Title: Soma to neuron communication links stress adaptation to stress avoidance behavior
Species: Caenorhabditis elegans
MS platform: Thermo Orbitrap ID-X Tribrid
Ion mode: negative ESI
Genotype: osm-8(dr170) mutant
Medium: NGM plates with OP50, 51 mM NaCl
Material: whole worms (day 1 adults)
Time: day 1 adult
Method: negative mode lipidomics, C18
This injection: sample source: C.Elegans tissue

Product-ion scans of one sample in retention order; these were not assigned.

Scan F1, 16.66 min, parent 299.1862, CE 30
(217.0040 | 100), (59.0139 | 86), (299.1899 | 71), (87.0088 | 62), (244.9795 | 33), (219.1414 | 29), (81.0342 | 29)

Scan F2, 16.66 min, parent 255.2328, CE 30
(255.2327 | 100), (173.0453 | 1)

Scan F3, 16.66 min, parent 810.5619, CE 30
(281.2487 | 100), (728.5609 | 22), (464.3141 | 9)

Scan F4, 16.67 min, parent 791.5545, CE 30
(281.2480 | 100), (148.9529 | 60), (368.0471 | 18), (728.5580 | 17), (111.9670 | 15), (167.9711 | 15), (124.0077 | 15), (140.0118 | 15)

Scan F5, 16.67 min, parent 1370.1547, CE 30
(281.2486 | 100), (728.5593 | 42), (464.3164 | 9), (729.5649 | 5)

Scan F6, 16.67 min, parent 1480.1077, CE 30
(281.2492 | 100), (728.5653 | 27), (282.2534 | 21), (729.5656 | 15), (569.5043 | 11), (865.7718 | 10)

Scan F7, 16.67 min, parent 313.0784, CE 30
(59.0138 | 100), (91.0222 | 68), (87.0090 | 27), (74.9489 | 21)

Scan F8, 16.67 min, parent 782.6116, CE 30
(141.0168 | 100), (640.5863 | 17)

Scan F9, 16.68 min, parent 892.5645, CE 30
(281.2474 | 100), (282.2524 | 87), (729.5655 | 50), (168.0438 | 34), (819.6574 | 33), (242.1323 | 22), (130.8554 | 19), (95.8639 | 18), (551.4733 | 18)

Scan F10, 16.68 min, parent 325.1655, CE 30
(86.9905 | 100)

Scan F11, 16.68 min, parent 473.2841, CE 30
(473.2824 | 100), (59.0139 | 23), (87.0087 | 8)

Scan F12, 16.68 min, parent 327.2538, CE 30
(327.2564 | 100), (59.0138 | 50), (217.1178 | 24), (113.0608 | 24), (87.9318 | 22), (172.1806 | 20), (91.9330 | 19)

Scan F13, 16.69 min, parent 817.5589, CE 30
(283.2643 | 100), (281.2481 | 34), (817.5565 | 12), (757.5353 | 9), (152.9971 | 7), (284.2691 | 7), (514.1011 | 5)

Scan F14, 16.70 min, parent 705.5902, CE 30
(100.9335 | 100), (498.9044 | 87), (416.6518 | 85)

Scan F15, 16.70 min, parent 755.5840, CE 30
(281.2485 | 100), (112.9855 | 16), (492.3456 | 9), (307.2637 | 5), (474.3367 | 5)

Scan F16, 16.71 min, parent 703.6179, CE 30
(643.5978 | 100), (255.2332 | 36), (642.5944 | 24), (636.7206 | 15), (136.8558 | 15)

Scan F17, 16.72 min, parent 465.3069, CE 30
(59.0138 | 100), (405.2867 | 46), (61.9883 | 26), (166.1599 | 14)

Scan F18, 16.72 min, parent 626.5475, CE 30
(141.6165 | 100), (141.6010 | 99), (252.6658 | 98), (91.7081 | 92)

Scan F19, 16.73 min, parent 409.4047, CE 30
(409.4026 | 100), (117.1283 | 23), (61.9887 | 22), (359.0212 | 21), (185.1177 | 20), (149.9638 | 18)

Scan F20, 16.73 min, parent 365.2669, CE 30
(283.2652 | 100), (365.2666 | 25), (61.9884 | 21), (59.0137 | 14), (293.2793 | 14)

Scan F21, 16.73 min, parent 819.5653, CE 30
(255.2333 | 100), (101.1052 | 49), (306.6409 | 45), (91.1471 | 42), (275.6523 | 42), (144.7992 | 36)

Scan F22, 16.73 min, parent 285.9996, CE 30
(59.0138 | 100), (115.0381 | 22)

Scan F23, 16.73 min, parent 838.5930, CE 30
(281.2491 | 100), (756.5844 | 30), (281.2858 | 8), (492.3452 | 8), (282.2551 | 6), (669.5355 | 5)

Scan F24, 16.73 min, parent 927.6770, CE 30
(141.0167 | 100), (771.6483 | 29), (103.3463 | 18)

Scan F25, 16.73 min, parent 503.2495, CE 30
(59.0139 | 100), (403.5171 | 59), (98.2153 | 57), (90.2885 | 56), (87.7518 | 54), (97.0656 | 53), (233.0083 | 52), (220.6525 | 52), (98.6762 | 51), (110.2503 | 51), (73.6980 | 49)

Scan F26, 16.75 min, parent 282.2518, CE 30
(282.2514 | 100), (221.1634 | 7), (173.9336 | 7), (198.1260 | 6)

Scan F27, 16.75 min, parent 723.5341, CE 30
(100.9337 | 100), (158.9758 | 65), (159.9760 | 11), (101.7688 | 10)

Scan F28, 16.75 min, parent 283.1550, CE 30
(283.2642 | 100), (283.1941 | 1), (283.1793 | 1), (283.1567 | 1)

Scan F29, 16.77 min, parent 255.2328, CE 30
(255.2325 | 100), (87.0086 | 1)

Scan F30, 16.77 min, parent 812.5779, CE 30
(281.2487 | 100), (730.5759 | 30), (466.3299 | 9), (282.2518 | 6), (731.5800 | 4)
